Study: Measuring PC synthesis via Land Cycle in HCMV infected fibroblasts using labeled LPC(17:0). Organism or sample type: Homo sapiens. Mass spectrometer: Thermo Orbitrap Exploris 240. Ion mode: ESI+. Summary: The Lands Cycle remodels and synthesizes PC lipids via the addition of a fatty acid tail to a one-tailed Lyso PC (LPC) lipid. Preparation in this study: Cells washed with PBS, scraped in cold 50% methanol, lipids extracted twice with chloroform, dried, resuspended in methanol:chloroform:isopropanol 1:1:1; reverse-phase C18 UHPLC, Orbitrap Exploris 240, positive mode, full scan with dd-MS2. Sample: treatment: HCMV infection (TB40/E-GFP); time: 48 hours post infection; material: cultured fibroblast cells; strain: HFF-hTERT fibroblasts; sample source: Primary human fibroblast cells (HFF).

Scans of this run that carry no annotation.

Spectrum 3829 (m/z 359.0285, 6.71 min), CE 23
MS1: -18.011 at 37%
67.9889,50; 89.8724,43; 142.1176,40; 239.2481,41;
248.7255,49; 341.0179,307; 359.0293,999

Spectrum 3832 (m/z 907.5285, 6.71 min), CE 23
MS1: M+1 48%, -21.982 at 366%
283.0193,8; 286.9903,181; 603.5325,5; 625.2728,7;
907.5283,999

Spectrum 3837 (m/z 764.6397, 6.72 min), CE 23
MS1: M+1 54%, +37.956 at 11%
184.0731,15; 482.3836,8; 500.3944,47; 579.5252,6;
581.4528,5; 623.4966,19; 705.4464,11; 764.6393,999

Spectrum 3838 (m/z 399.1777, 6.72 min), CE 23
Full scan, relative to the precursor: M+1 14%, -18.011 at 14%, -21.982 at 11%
83.0852,10; 83.0884,10; 116.1069,18; 134.1176,29;
248.2832,8; 306.2925,9; 316.1669,9; 380.3549,12;
381.3549,16; 399.1775,999

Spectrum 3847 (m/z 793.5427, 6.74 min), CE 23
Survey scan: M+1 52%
86.0964,25; 184.0733,115; 185.0766,10; 198.9745,10;
542.4902,56; 666.4825,532; 667.4858,19; 725.5560,999;
726.5605,38

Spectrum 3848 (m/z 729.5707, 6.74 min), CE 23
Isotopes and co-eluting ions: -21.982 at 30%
184.0731,999; 210.0695,16; 546.5048,13; 670.4982,17;
711.5607,458; 712.5629,16

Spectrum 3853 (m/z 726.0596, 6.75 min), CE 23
86.0964,69; 146.9818,21; 542.4903,292; 543.4935,76;
666.4828,999; 667.4863,380

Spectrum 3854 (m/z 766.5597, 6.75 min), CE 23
184.0732,999; 187.8798,28; 229.7577,26; 325.3108,41;
364.2599,37; 377.2665,30; 399.3848,29; 473.4317,29;
483.3856,41; 500.3952,59; 501.3982,186; 502.3994,77;
625.5173,121; 644.4355,38; 667.4854,39

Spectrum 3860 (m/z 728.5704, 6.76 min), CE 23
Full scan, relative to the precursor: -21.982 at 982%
86.0963,53; 87.0998,12; 146.9816,17; 184.0732,754;
209.0730,46; 210.0698,12; 227.0838,15; 523.4708,15;
543.4434,11; 543.4911,45; 544.4975,66; 545.4512,28;
545.5005,123; 546.5042,12; 667.4850,17; 668.4894,161;
669.4938,606; 670.4960,28; 710.5637,999; 711.5607,457;
728.5762,459

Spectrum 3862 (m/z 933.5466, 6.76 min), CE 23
122.0051,11; 127.1271,11; 283.0189,467; 286.9899,76;
288.9948,19; 547.3735,10; 562.7569,15; 605.3080,19;
628.5354,18; 651.5344,86; 666.4816,29; 673.4457,24;
673.5158,327; 673.5880,18; 725.5589,33; 933.5389,999

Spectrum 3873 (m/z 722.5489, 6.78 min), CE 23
184.0732,111; 185.0768,23; 186.0777,10; 370.3549,9;
462.7961,15; 463.2970,5; 502.4993,9; 520.5088,35;
521.5115,10; 693.0112,100; 693.5132,71; 694.0101,6;
722.5504,999

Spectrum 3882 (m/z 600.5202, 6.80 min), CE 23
88.1121,999; 114.0275,431; 116.8994,391; 133.0859,658;
199.2408,421; 331.2747,416; 356.2900,412; 427.4543,480;
484.0085,452; 498.9071,458; 544.7620,479; 567.4853,408;
600.5125,624

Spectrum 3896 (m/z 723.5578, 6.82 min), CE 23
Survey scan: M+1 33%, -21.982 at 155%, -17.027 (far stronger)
184.0734,17; 463.2996,7; 520.5092,11; 521.5101,9;
664.4651,6; 693.5138,29; 694.0142,16; 723.5566,999

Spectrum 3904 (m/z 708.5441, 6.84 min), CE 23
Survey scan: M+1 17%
184.0732,999; 185.0769,356; 186.0776,288; 187.0812,36;
264.2685,15; 708.5420,19

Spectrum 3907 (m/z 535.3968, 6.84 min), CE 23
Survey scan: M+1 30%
132.8669,186; 140.1458,194; 182.9904,213; 238.8822,195;
246.7812,228; 281.0514,278; 299.0616,999; 359.0292,226;
370.3032,207; 403.1601,206; 415.0362,518; 416.0354,237;
479.3701,198; 503.1028,375; 535.3949,494

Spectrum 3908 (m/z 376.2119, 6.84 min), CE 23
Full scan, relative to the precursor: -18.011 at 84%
50.9998,603; 53.9511,659; 56.8929,539; 70.0384,693;
103.9899,742; 209.1178,739; 225.9814,615; 269.8864,606;
376.2134,999

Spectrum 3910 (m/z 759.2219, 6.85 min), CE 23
86.0965,15; 104.1071,12; 149.0449,16; 167.0554,12;
184.0733,999; 185.0769,242; 186.0777,107; 207.9979,15;
221.0844,19; 225.0427,11; 239.0949,16; 281.0510,33;
282.0519,20; 299.0618,94; 300.0617,47; 355.0702,38;
356.0710,26; 359.0293,21; 360.0288,14; 415.0376,25;
416.0376,33; 429.0894,32; 430.0891,49; 503.1079,31;
504.1086,43; 699.4916,18; 728.5214,17

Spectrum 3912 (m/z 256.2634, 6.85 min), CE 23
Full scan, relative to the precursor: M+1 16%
256.2633,999

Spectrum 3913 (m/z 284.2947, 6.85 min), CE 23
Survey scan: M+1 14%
284.2946,999

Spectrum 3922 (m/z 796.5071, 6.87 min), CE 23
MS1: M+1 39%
86.0965,19; 146.9815,26; 184.0731,38; 207.9982,16;
523.4711,17; 545.4539,64; 669.4457,264; 728.5190,999;
729.5226,35

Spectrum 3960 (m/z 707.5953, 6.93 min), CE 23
184.0731,999; 185.0768,163; 186.0778,18

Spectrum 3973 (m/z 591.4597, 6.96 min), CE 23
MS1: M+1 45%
591.4591,999; 591.5282,42

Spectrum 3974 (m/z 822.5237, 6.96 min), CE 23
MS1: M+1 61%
86.0963,15; 146.9817,22; 184.0730,18; 549.4875,11;
571.4692,66; 695.4615,270; 696.4661,15; 754.5353,999;
755.5388,55

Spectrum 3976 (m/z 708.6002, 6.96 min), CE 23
184.0731,999; 185.0768,291; 186.0776,157

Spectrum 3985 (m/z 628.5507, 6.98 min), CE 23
74.8811,346; 81.0701,322; 81.9361,321; 127.9658,293;
136.1029,319; 264.2671,362; 273.2462,347; 335.1834,335;
341.3052,999; 342.3079,935

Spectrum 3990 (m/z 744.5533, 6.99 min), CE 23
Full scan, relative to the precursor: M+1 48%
184.0731,999; 744.5531,227

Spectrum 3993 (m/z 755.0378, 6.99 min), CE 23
86.0964,155; 146.9818,350; 184.0733,31; 439.2229,13;
549.4874,114; 550.4892,34; 571.4692,663; 572.4726,198;
695.4617,999; 696.3861,12; 696.4651,415

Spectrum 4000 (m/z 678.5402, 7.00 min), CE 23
115.0865,30; 184.0733,999; 377.3165,21; 378.3194,27;
395.3265,24; 396.3288,29; 537.4869,86; 660.5765,24

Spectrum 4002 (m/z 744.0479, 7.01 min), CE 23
184.0732,999; 684.4681,22

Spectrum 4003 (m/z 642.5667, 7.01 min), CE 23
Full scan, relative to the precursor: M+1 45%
74.0964,759; 102.1279,999; 135.0805,430; 142.8690,319;
191.1077,312; 238.2139,311; 389.0781,348; 514.7184,383;
624.0720,349

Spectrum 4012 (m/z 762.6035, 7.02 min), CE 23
184.0732,783; 185.0771,27; 186.0777,16; 341.3043,18;
352.2837,10; 577.5186,999; 578.5221,69; 621.4847,30;
719.4581,11; 762.5991,213

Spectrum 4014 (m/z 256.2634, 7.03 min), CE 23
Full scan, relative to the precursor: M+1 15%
256.2633,999

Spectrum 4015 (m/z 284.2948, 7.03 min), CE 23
284.2946,999

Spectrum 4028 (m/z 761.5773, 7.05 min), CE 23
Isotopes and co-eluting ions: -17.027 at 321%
184.0732,999; 185.0769,313; 186.0776,187; 187.0812,21;
301.0595,11; 577.5187,78; 761.5784,326

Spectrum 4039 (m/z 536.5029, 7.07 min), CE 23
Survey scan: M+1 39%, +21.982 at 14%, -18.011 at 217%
194.9067,101; 262.2528,999; 264.2689,409; 278.8396,106;
280.2626,184; 281.0522,122; 299.0619,446; 415.0360,218;
500.4867,108; 503.1068,180; 518.4941,647; 536.5052,370

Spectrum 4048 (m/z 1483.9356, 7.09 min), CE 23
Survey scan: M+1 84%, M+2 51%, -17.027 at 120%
177.0539,111; 184.0734,570; 186.0759,525; 206.2146,107;
274.0928,292; 292.1024,125; 366.1402,585; 551.2392,106;
612.6083,217; 630.6176,999; 720.5539,188; 721.4858,121;
754.5352,248; 792.6740,390; 954.7213,132; 1157.8020,270;
1245.8071,152; 1448.9061,259

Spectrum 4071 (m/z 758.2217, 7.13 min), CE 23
184.0732,999

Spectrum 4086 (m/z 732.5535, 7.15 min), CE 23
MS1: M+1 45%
184.0732,999; 732.5534,227

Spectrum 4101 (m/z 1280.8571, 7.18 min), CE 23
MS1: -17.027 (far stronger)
146.9817,353; 184.0730,519; 265.2745,316; 425.2518,311;
446.7084,393; 466.7865,305; 630.6158,508; 631.6240,438;
721.4669,312; 749.4794,329; 754.5366,403; 780.5543,999;
781.5594,396; 997.0149,373; 1025.3986,356; 1101.1647,312;
1117.4094,321

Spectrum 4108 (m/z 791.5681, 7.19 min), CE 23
95.0862,10; 184.0733,48; 265.2530,15; 339.2898,20;
340.2927,12; 605.5500,112; 606.5532,749; 607.5564,13;
649.5188,91; 650.5218,999; 651.5258,24
